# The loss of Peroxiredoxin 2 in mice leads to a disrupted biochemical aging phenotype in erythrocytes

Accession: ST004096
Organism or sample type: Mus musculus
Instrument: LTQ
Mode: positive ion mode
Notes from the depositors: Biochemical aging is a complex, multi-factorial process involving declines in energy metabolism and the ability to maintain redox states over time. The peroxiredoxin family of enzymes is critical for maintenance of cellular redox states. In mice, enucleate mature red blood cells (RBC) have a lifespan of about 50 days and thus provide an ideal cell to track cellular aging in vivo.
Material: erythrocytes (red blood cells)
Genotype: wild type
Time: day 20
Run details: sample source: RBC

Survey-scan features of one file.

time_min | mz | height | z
5.44 | 460.3 | 8.6e4 | -
5.44 | 379.8 | 7.4e4 | -
5.44 | 566.3 | 5.6e4 | -
5.44 | 422.1 | 5.5e4 | -
5.44 | 854.2 | 5.0e4 | -
5.44 | 451.2 | 4.7e4 | -
5.44 | 404.2 | 4.4e4 | -
5.44 | 858.4 | 3.8e4 | -
5.44 | 452.2 | 3.5e4 | -
5.44 | 803.0 | 3.1e4 | -
5.44 | 374.2 | 3.0e4 | -
5.44 | 839.7 | 2.2e4 | -
5.44 | 799.6 | 1.8e4 | -
5.45 | 810.5 | 7.8e4 | -
5.45 | 480.2 | 6.5e4 | -
5.45 | 860.4 | 6.0e4 | -
5.45 | 836.6 | 5.3e4 | 1
5.45 | 534.3 | 4.7e4 | -
5.45 | 841.9 | 3.6e4 | -
5.45 | 842.8 | 3.4e4 | -
5.45 | 535.9 | 2.8e4 | -
5.45 | 555.4 | 2.7e4 | -
5.45 | 513.2 | 2.6e4 | -
5.45 | 818.4 | 2.0e4 | -
5.45 | 486.2 | 8.8e4 | -
5.45 | 766.4 | 8.8e4 | 1
5.45 | 319.3 | 8.4e4 | -
5.45 | 814.4 | 6.8e4 | -
5.45 | 683.5 | 6.5e4 | -
5.45 | 778.4 | 6.2e4 | -
5.45 | 815.5 | 6.0e4 | -
5.45 | 816.6 | 5.4e4 | -
5.45 | 824.3 | 4.5e4 | -
5.45 | 738.4 | 4.0e4 | -
5.45 | 637.3 | 3.9e4 | -
5.45 | 740.2 | 3.4e4 | -
5.45 | 771.6 | 3.4e4 | -
5.45 | 638.4 | 2.8e4 | -
5.45 | 757.6 | 2.8e4 | -
5.45 | 556.3 | 2.1e4 | -
5.45 | 781.6 | 2.0e4 | -
5.45 | 631.8 | 1.6e4 | -
5.46 | 727.6 | 6.6e4 | 1
5.46 | 408.3 | 5.4e4 | -
5.46 | 440.3 | 5.2e4 | -
5.46 | 636.5 | 5.0e4 | -
5.46 | 684.5 | 4.7e4 | -
5.46 | 797.9 | 3.3e4 | -
5.46 | 104.2 | 2.5e4 | -
5.46 | 896.3 | 2.0e4 | -
5.47 | 468.1 | 8.1e4 | -
5.47 | 409.3 | 7.3e4 | -
5.47 | 500.3 | 6.3e4 | -
5.47 | 553.6 | 5.8e4 | -
5.47 | 550.4 | 4.2e4 | -
5.47 | 647.2 | 3.8e4 | -
5.47 | 517.4 | 3.8e4 | -
5.47 | 820.4 | 3.1e4 | -
5.47 | 706.3 | 2.6e4 | -
5.47 | 176.1 | 1.6e4 | -
5.47 | 774.5 | 5.4e4 | -
5.47 | 716.8 | 4.5e4 | -
5.47 | 740.5 | 3.6e4 | -
5.47 | 762.5 | 3.6e4 | -
5.47 | 652.1 | 3.5e4 | -
5.47 | 844.1 | 2.0e4 | -
5.48 | 512.2 | 6.4e4 | -
5.48 | 326.2 | 6.3e4 | -
5.48 | 278.2 | 5.7e4 | -
5.48 | 852.6 | 5.5e4 | -
5.48 | 364.1 | 5.0e4 | -
5.48 | 489.4 | 5.0e4 | -
5.48 | 628.7 | 4.7e4 | -
5.48 | 741.7 | 4.6e4 | -
5.48 | 310.3 | 3.7e4 | -
5.48 | 462.3 | 3.7e4 | -
5.48 | 149.2 | 2.6e4 | -
5.48 | 506.1 | 2.5e4 | -
5.48 | 708.4 | 2.1e4 | -
5.49 | 484.3 | 5.6e4 | -
5.49 | 160.4 | 4.8e4 | -
5.49 | 369.4 | 4.7e4 | -
5.49 | 646.9 | 4.5e4 | 1
5.49 | 578.2 | 4.4e4 | -
5.49 | 786.8 | 4.2e4 | -
5.49 | 483.4 | 4.2e4 | -
5.49 | 725.6 | 3.8e4 | -
5.49 | 798.8 | 3.2e4 | -
5.49 | 490.4 | 3.2e4 | -
5.49 | 788.4 | 3.1e4 | -
5.49 | 662.3 | 2.8e4 | -
5.49 | 714.5 | 2.8e4 | -
5.49 | 730.3 | 2.6e4 | -
5.49 | 872.3 | 2.5e4 | -
5.49 | 657.6 | 2.4e4 | -
5.49 | 669.6 | 2.1e4 | -
5.49 | 235.2 | 2.0e4 | -
5.49 | 252.2 | 1.4e4 | -
5.49 | 328.1 | 7.0e4 | -
5.49 | 806.1 | 7.0e4 | -
5.49 | 321.2 | 5.4e4 | -
5.49 | 511.4 | 3.8e4 | -
5.49 | 751.8 | 3.7e4 | -
5.49 | 825.3 | 3.6e4 | -
5.49 | 277.3 | 1.9e4 | -
5.49 | 276.1 | 1.6e4 | -
5.50 | 505.3 | 7.4e4 | -
5.50 | 407.4 | 6.9e4 | -
5.50 | 772.5 | 5.6e4 | 1
5.50 | 392.2 | 5.4e4 | -
5.50 | 527.4 | 4.2e4 | -
5.50 | 692.3 | 4.2e4 | -
5.50 | 282.4 | 3.1e4 | -
5.50 | 563.2 | 2.7e4 | -
5.50 | 865.5 | 2.6e4 | -
5.50 | 487.4 | 2.4e4 | -
5.50 | 649.5 | 2.3e4 | -
5.50 | 638.1 | 2.1e4 | -
5.50 | 598.2 | 1.7e4 | -
5.50 | 242.2 | 1.6e4 | -
5.50 | 574.4 | 1.5e4 | -
5.51 | 320.1 | 8.4e4 | -
5.51 | 303.2 | 8.0e4 | -
5.51 | 825.7 | 6.7e4 | 1
5.51 | 843.6 | 5.6e4 | -
5.51 | 609.6 | 5.1e4 | -
5.51 | 171.2 | 4.8e4 | -
5.51 | 779.5 | 4.3e4 | -
5.51 | 800.9 | 4.1e4 | -
5.51 | 822.9 | 3.4e4 | -
5.51 | 565.5 | 3.3e4 | -
5.51 | 377.3 | 3.0e4 | -
5.51 | 875.4 | 2.8e4 | -
5.51 | 606.4 | 2.6e4 | -
5.51 | 604.4 | 2.6e4 | -
5.51 | 240.2 | 2.4e4 | -
5.51 | 494.3 | 2.2e4 | -
5.51 | 868.6 | 2.1e4 | -
5.51 | 674.3 | 1.8e4 | -
5.51 | 599.2 | 1.4e4 | -
5.51 | 610.3 | 4.4e4 | -
5.51 | 516.3 | 4.4e4 | -
5.51 | 343.3 | 4.3e4 | -
5.51 | 560.3 | 3.6e4 | -
5.51 | 862.7 | 3.4e4 | -
5.51 | 818.9 | 3.4e4 | -
5.51 | 515.5 | 3.2e4 | -
5.51 | 311.3 | 3.0e4 | -
5.51 | 290.2 | 2.3e4 | -
5.51 | 289.2 | 2.3e4 | -
5.51 | 131.2 | 1.8e4 | -
5.52 | 477.4 | 7.8e4 | -
5.52 | 200.9 | 7.3e4 | -
5.52 | 476.4 | 4.7e4 | -
5.52 | 777.9 | 4.7e4 | -
5.52 | 760.7 | 4.6e4 | 1
5.52 | 561.4 | 3.4e4 | 1
5.52 | 837.0 | 3.2e4 | -
5.52 | 613.2 | 2.7e4 | -
5.52 | 692.6 | 2.6e4 | -
5.52 | 672.4 | 2.5e4 | -
5.52 | 687.6 | 2.5e4 | -
5.52 | 514.4 | 1.9e4 | -
5.52 | 642.5 | 1.6e4 | -
5.53 | 827.9 | 3.4e4 | -
5.53 | 215.3 | 2.9e4 | -
5.53 | 732.3 | 2.8e4 | -
5.53 | 698.0 | 2.8e4 | -
5.53 | 608.4 | 2.5e4 | -
5.53 | 877.3 | 2.5e4 | -
5.53 | 190.2 | 2.2e4 | -
5.53 | 265.3 | 2.1e4 | -
5.53 | 432.4 | 5.9e4 | -
5.53 | 467.3 | 4.9e4 | -
5.53 | 745.7 | 4.8e4 | -
5.53 | 823.8 | 4.3e4 | -
5.53 | 621.6 | 4.3e4 | -
5.53 | 849.2 | 3.5e4 | -
5.53 | 644.5 | 3.2e4 | -
5.53 | 872.5 | 2.9e4 | 1
5.53 | 780.4 | 2.8e4 | -
5.53 | 155.1 | 2.7e4 | -
5.53 | 638.6 | 2.6e4 | -
5.53 | 488.4 | 2.5e4 | -
5.53 | 549.6 | 2.4e4 | -
5.53 | 688.6 | 2.0e4 | -
5.53 | 537.7 | 2.0e4 | -
5.53 | 802.5 | 1.8e4 | -
5.53 | 886.3 | 1.7e4 | -
5.54 | 327.3 | 5.2e4 | -
5.54 | 636.5 | 4.9e4 | -
5.54 | 858.7 | 4.4e4 | 1
5.54 | 775.6 | 3.9e4 | -
5.54 | 554.3 | 3.8e4 | -
5.54 | 763.9 | 3.5e4 | -
5.54 | 800.6 | 3.5e4 | -
5.54 | 315.2 | 3.3e4 | -
5.54 | 416.4 | 2.8e4 | -
5.54 | 572.4 | 2.3e4 | -
5.54 | 605.4 | 2.2e4 | -
